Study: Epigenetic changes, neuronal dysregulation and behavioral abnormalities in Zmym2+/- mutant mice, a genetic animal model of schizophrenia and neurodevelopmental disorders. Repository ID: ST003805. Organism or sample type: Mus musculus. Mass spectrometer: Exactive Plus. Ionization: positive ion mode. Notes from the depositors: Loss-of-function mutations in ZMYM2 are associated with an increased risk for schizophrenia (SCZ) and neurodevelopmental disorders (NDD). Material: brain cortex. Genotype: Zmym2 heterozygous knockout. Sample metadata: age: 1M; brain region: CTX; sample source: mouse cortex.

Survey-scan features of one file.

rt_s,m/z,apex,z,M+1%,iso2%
383,514.448,1.1e5,-,-,-
383,484.473,9.9e4,-,-,-
383,236.059,8.8e4,-,-,-
383,405.229,8.9e4,-,-,-
384,432.332,1.1e5,-,-,-
384,236.084,7.9e4,-,-,-
385,688.500,7.5e4,-,-,-
386,578.387,7.2e4,-,-,-
386,372.348,7.8e4,-,-,-
387,355.321,2.5e5,1,27,-
387,345.337,8.8e4,-,-,-
387,367.319,5.0e5,1,24,-
387,409.330,3.3e5,-,-,-
387,571.398,2.8e5,1,38,-
387,566.443,7.4e4,-,-,-
387,425.340,6.0e5,1,32,-
387,385.347,2.6e5,1,32,-
387,638.423,1.1e5,1,51,-
387,511.436,9.4e4,-,-,-
388,546.489,2.4e5,1,35,-
388,334.309,8.0e4,-,-,-
388,312.327,3.2e5,1,24,-
388,568.472,7.3e4,1,37,-
388,236.082,7.1e4,-,-,-
390,343.321,1.1e5,-,-,-
391,417.301,9.1e4,1,29,-
391,637.469,7.1e4,2,90,-
392,615.457,9.7e4,2,51,-
392,577.950,8.1e4,-,-,-
393,593.443,9.5e4,2,60,-
393,571.931,7.6e4,-,-,-
393,378.337,8.5e4,-,-,-
394,549.416,1.3e5,1,31,-
394,577.448,1.2e5,-,-,-
394,571.430,9.0e4,-,-,-
395,385.332,2.4e5,1,21,-
395,718.633,1.2e5,-,-,-
395,549.918,7.0e4,2,55,-
395,321.316,3.7e5,-,-,-
395,701.620,1.2e5,-,-,-
395,690.602,8.7e4,1,56,-
395,437.447,7.2e4,-,-,-
395,697.659,7.0e5,1,50,11
395,551.425,5.8e5,1,43,-
396,675.677,6.2e5,1,53,15
396,398.374,1.5e5,1,21,-
396,282.279,1.1e5,-,-,-
396,778.633,6.4e5,1,52,18
396,396.395,1.9e5,1,27,-
396,527.403,1.1e5,2,65,-
396,243.942,7.2e4,-,-,-
396,505.389,1.3e5,-,-,-
396,347.295,1.1e5,-,-,-
396,322.319,7.9e4,-,-,-
396,483.377,7.8e4,-,-,-
397,414.431,1.4e5,-,-,-
397,746.664,5.0e5,1,51,14
397,436.413,1.2e5,-,-,-
397,505.892,8.1e4,-,-,-
397,767.637,7.4e4,-,-,-
398,646.434,7.1e4,-,-,-
398,477.317,7.0e4,-,-,-
398,729.405,1.8e5,1,37,-
398,435.345,1.6e5,-,-,-
398,795.669,5.6e5,1,47,17
398,494.307,1.2e5,-,-,-
399,295.300,1.6e5,1,22,-
399,370.340,3.4e5,-,-,-
399,712.414,7.4e4,-,-,-
399,479.179,7.7e4,-,-,-
400,478.178,1.6e5,-,-,-
401,453.394,2.7e5,1,36,-
401,484.436,1.5e5,-,-,-
401,435.384,1.1e5,1,38,-
401,371.102,1.0e5,1,31,-
401,799.607,1.5e5,-,-,-
401,411.383,1.3e5,1,20,-
401,452.365,2.9e5,-,-,-
401,475.377,1.1e5,-,-,-
401,420.383,1.0e5,-,-,-
402,478.373,3.7e5,-,-,-
402,628.196,3.5e5,1,61,37
402,293.175,2.3e5,-,-,-
402,855.655,8.2e4,-,-,-
402,441.323,8.0e4,-,-,-
404,444.405,2.3e5,-,-,-
404,518.422,1.7e5,-,-,-
404,492.405,1.6e5,-,-,-
404,525.452,1.1e5,-,-,-
404,479.376,9.6e4,-,-,-
404,444.307,8.5e4,-,-,-
404,419.346,2.1e5,-,-,-
404,800.611,8.4e4,-,-,-
405,854.652,1.5e5,-,-,-
405,445.409,7.4e4,-,-,-
405,568.193,1.5e5,-,-,-
405,771.576,1.3e5,-,-,-
405,606.469,1.2e5,2,79,-
405,508.459,9.8e4,-,-,-
405,552.484,8.0e4,1,53,-
405,275.164,3.4e5,1,23,-
405,419.293,1.5e5,-,-,-
405,569.193,9.1e4,-,-,-
406,400.352,1.0e5,-,-,-
406,385.346,1.5e5,-,-,-
407,425.339,4.2e5,1,30,-
407,638.423,9.9e4,1,52,-
407,464.432,9.6e4,1,33,-
408,420.405,1.1e5,1,34,-
408,376.379,8.0e4,-,-,-
410,416.374,1.4e5,-,-,-
410,236.062,7.0e4,-,-,-
411,385.332,2.1e5,-,-,-
411,580.435,1.2e5,1,40,-
411,489.314,1.7e5,-,-,-
412,409.368,1.0e5,-,-,-
412,426.394,7.4e4,-,-,-
414,652.438,2.6e5,1,43,-
414,399.362,1.3e5,1,39,-
415,416.390,7.1e4,1,42,-
415,512.505,6.8e5,1,36,8
415,440.359,3.4e5,1,21,-
417,635.992,1.0e5,2,56,-
418,455.314,4.9e5,1,28,-
418,464.374,2.1e5,-,-,-
418,423.346,1.7e5,1,27,-
418,381.337,8.4e4,-,-,-
419,635.490,1.3e5,-,-,-
419,421.335,7.0e4,-,-,-
419,399.348,4.6e5,1,23,-
419,481.426,1.4e5,1,34,-
419,498.452,1.3e5,-,-,-
419,425.400,9.9e4,-,-,-
419,465.378,7.0e4,-,-,-
420,493.351,1.2e5,1,38,-
420,449.399,9.6e4,-,-,-
420,467.410,2.6e5,1,31,-
421,488.396,2.5e5,1,44,-
421,367.337,2.2e5,1,31,-
421,405.314,7.6e4,-,-,-
422,458.421,2.2e5,-,-,-
427,405.314,1.1e5,1,32,-
427,383.332,4.8e5,1,32,-
427,437.361,5.0e5,-,-,-
427,446.421,9.2e4,1,29,-
428,383.352,3.6e5,1,25,-
428,664.512,1.3e5,-,-,-
428,405.334,1.1e5,-,-,-
428,438.365,1.3e5,-,-,-
428,395.352,8.4e4,-,-,-
428,400.379,1.6e5,-,-,-
429,362.340,1.8e5,1,24,-
429,934.642,1.4e5,-,-,-
429,340.358,6.8e5,1,23,-
430,371.400,8.4e4,-,-,-
430,955.572,7.8e4,1,81,-
430,302.938,9.8e4,-,-,-
430,939.597,1.2e5,1,73,28
430,935.645,9.5e4,1,38,-
431,665.013,9.2e4,2,44,-
432,236.082,7.5e4,-,-,-
433,425.215,2.5e5,-,-,-
434,463.377,2.8e5,-,-,-
435,388.356,2.3e5,1,29,-
435,498.347,1.7e5,1,33,-
435,366.374,5.6e5,1,26,-
435,479.372,1.3e5,1,35,-
435,397.416,9.8e4,1,23,-
435,503.302,1.7e5,-,-,-
436,439.356,1.1e5,1,34,-
436,367.337,1.1e5,1,38,-
437,385.347,4.5e5,1,30,-
437,407.329,1.2e5,1,33,-
438,426.394,8.6e4,-,-,-
438,650.444,1.3e5,1,43,-
438,415.379,3.8e5,1,20,-
439,432.406,3.9e5,1,29,-
439,453.335,1.7e5,1,32,-
439,446.422,1.0e5,1,34,-
439,503.408,7.6e4,-,-,-
439,694.034,1.0e5,-,-,-
440,449.361,2.2e5,-,-,-
442,693.532,1.1e5,1,41,-
442,429.374,7.8e4,-,-,-
443,478.390,3.1e5,-,-,-
443,485.304,1.0e5,1,30,-
443,226.952,9.3e4,-,-,-
443,505.402,7.7e4,1,41,45
443,479.393,1.1e5,-,-,-
443,270.978,1.0e5,-,-,-
444,467.293,1.0e5,-,-,-
444,445.311,1.0e5,1,32,-
445,451.149,7.8e4,-,-,-
446,494.567,1.1e5,1,42,-
447,238.068,5.5e5,-,-,-
447,236.084,8.6e4,-,-,-
447,792.979,7.8e4,-,-,-
447,540.536,5.4e5,1,42,9
447,236.060,9.4e4,-,-,-
448,702.215,2.2e5,1,63,49
